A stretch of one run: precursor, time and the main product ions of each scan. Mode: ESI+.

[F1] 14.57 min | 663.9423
{"MZ": [495.1247, 496.1199, 497.1420, 551.2028, 552.2054, 553.1614, 607.3171, 608.3033],
 "I": [14.2, 10.3, 3.3, 70.9, 32.1, 4.2, 100.0, 31.3]}

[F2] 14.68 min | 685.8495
{"MZ": [380.2406, 414.3018, 421.1785, 425.5233, 495.2083, 513.1458, 515.2336, 559.3020, 572.3654, 629.2403, 635.2411, 640.3337, 655.3694],
 "I": [15.7, 9.8, 19.6, 21.2, 7.0, 8.6, 100.0, 6.6, 6.5, 17.2, 15.8, 7.3, 20.1]}

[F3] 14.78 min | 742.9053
{"MZ": [607.2499, 608.3115, 609.3083, 663.3760, 664.3641, 665.4141, 703.4280],
 "I": [8.0, 10.6, 5.1, 100.0, 39.3, 9.9, 3.6]}

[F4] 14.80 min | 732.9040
{"MZ": [385.1791, 518.9990, 533.2227, 635.2744, 652.9357, 653.3273, 654.2955, 655.4904],
 "I": [3.9, 3.4, 3.1, 3.7, 10.4, 100.0, 44.8, 3.2]}

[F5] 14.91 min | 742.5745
{"MZ": [551.1782, 607.3918, 608.2080, 608.4382, 609.4677, 659.7722, 663.3254, 664.3836, 722.5587],
 "I": [3.5, 10.7, 12.6, 4.9, 3.5, 3.8, 100.0, 46.0, 3.2]}

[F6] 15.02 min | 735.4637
{"MZ": [292.2086, 373.8032, 450.2718, 452.0533, 455.1987, 555.4285, 560.2094, 595.4904, 653.3679, 654.0220, 655.2417, 655.7456, 656.2422, 666.5842, 668.6161, 688.3994, 716.5840, 733.5593],
 "I": [29.2, 48.6, 44.9, 50.0, 68.9, 64.5, 29.5, 54.2, 100.0, 92.0, 40.1, 41.3, 37.7, 35.9, 54.0, 45.8, 38.8, 57.1]}

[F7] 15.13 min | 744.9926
{"MZ": [363.9286, 547.1702, 571.3342, 572.1472, 607.3032, 608.2496, 640.2721, 657.4905, 662.3411, 663.2103, 664.3325, 665.3330, 665.5898, 667.3935, 690.2733, 716.3655, 726.5539, 743.4281],
 "I": [21.1, 11.2, 10.4, 13.7, 15.2, 14.8, 20.4, 14.1, 22.7, 12.1, 72.0, 23.9, 21.2, 100.0, 10.7, 13.2, 13.1, 9.9]}

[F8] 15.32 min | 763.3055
{"MZ": [413.1533, 414.0792, 529.2895, 530.2383, 531.2090, 543.2092, 545.3064, 546.9086, 547.2709, 548.2747, 549.2928, 561.2656, 680.2205, 680.6447, 681.3497, 681.9440, 682.3392, 683.4947],
 "I": [21.4, 4.6, 82.2, 42.5, 8.8, 7.2, 7.0, 14.2, 72.5, 24.0, 4.4, 7.0, 5.2, 11.5, 100.0, 12.3, 52.6, 10.9]}

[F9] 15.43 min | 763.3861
{"MZ": [281.1469, 414.0651, 415.1781, 529.2513, 530.2144, 530.3724, 532.0842, 546.2094, 546.6660, 547.3192, 548.0299, 548.2729, 549.1049, 563.3345, 664.3972, 681.1194, 682.1894, 745.3353],
 "I": [24.8, 45.7, 46.1, 27.4, 97.3, 35.9, 21.3, 16.7, 23.8, 16.4, 24.4, 100.0, 88.2, 13.0, 12.2, 51.8, 77.2, 13.1]}

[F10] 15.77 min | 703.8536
{"MZ": [262.8668, 305.9276, 310.1473, 318.1780, 418.9357, 419.1714, 465.2716, 526.2408, 569.3065, 570.0784, 570.4952, 576.4601, 623.2832, 626.2734, 673.3658, 684.6224, 688.5223, 702.3041],
 "I": [10.3, 11.2, 13.9, 11.0, 13.5, 30.5, 8.1, 13.1, 100.0, 19.8, 12.0, 8.5, 29.4, 18.3, 16.0, 9.8, 11.4, 8.7]}

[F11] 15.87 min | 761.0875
{"MZ": [546.4279, 561.1958, 562.0464, 680.8278, 681.3812, 681.9274, 682.4015, 683.2060, 693.7098],
 "I": [3.8, 8.0, 4.0, 12.0, 100.0, 3.7, 60.5, 9.3, 5.3]}

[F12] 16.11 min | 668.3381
{"MZ": [586.3438, 587.3134, 587.9891, 588.2831, 589.3661],
 "I": [90.8, 100.0, 3.0, 17.8, 3.7]}

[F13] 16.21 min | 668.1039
{"MZ": [310.0531, 377.3036, 443.3970, 531.1582, 586.3707, 587.3169, 588.0884, 588.3590, 641.4279, 666.4471],
 "I": [18.0, 7.0, 4.2, 7.5, 47.6, 100.0, 5.6, 11.8, 4.2, 4.8]}

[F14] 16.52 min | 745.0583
{"MZ": [424.9908, 441.0531, 487.0216, 537.1562, 539.0530, 587.5219, 607.1317, 608.2468, 609.2449, 643.3342, 661.5224, 663.2410, 663.8432, 664.3990, 664.7042, 665.2766, 666.2775, 667.2717],
 "I": [11.5, 6.6, 5.1, 10.6, 4.1, 6.3, 26.7, 35.3, 11.3, 5.5, 4.8, 6.7, 4.2, 100.0, 4.1, 64.2, 5.6, 6.7]}

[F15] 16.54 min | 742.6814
{"MZ": [607.3041, 608.2573, 614.9281, 618.3654, 663.3538, 664.3587, 665.3474, 740.5715],
 "I": [12.1, 17.9, 6.0, 3.1, 100.0, 33.6, 4.4, 3.6]}

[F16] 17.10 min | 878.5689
{"MZ": [302.9919, 319.1784, 502.2404, 517.2476, 520.2719, 573.4282, 575.4231, 595.2582, 596.2938, 597.3989, 598.4189, 599.4132, 601.4051, 621.4214, 622.4220, 623.3995, 624.4557, 837.0543],
 "I": [6.6, 4.7, 5.6, 7.7, 6.5, 5.9, 16.2, 9.3, 11.6, 100.0, 45.7, 37.5, 10.7, 60.7, 28.6, 68.3, 13.4, 6.1]}

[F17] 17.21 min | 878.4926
{"MZ": [435.1493, 488.2720, 575.3704, 577.3923, 585.4592, 595.1908, 597.4236, 598.3167, 599.3085, 600.3020, 621.4069, 622.4282, 623.3708, 796.3365, 808.5853, 814.8996, 859.7408, 861.8362],
 "I": [34.3, 48.3, 60.7, 38.4, 34.7, 80.8, 100.0, 46.3, 51.1, 34.9, 36.7, 39.1, 80.2, 40.4, 55.1, 45.9, 37.2, 41.1]}

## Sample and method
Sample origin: Fungi
Mass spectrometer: amaZon X
Study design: Crude extracts of many fungal strains isolated from plant root endosphere were profiled by UPLC-ESI-MS/MS for chemotaxonomy. Each run is a different strain in pure culture.
Preparation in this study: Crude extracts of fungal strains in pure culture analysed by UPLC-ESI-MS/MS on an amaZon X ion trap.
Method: UPLC-ESI-MS/MS, amaZon X
Material: crude extract of pure fungal culture
Setting: root endosphere isolate
Study: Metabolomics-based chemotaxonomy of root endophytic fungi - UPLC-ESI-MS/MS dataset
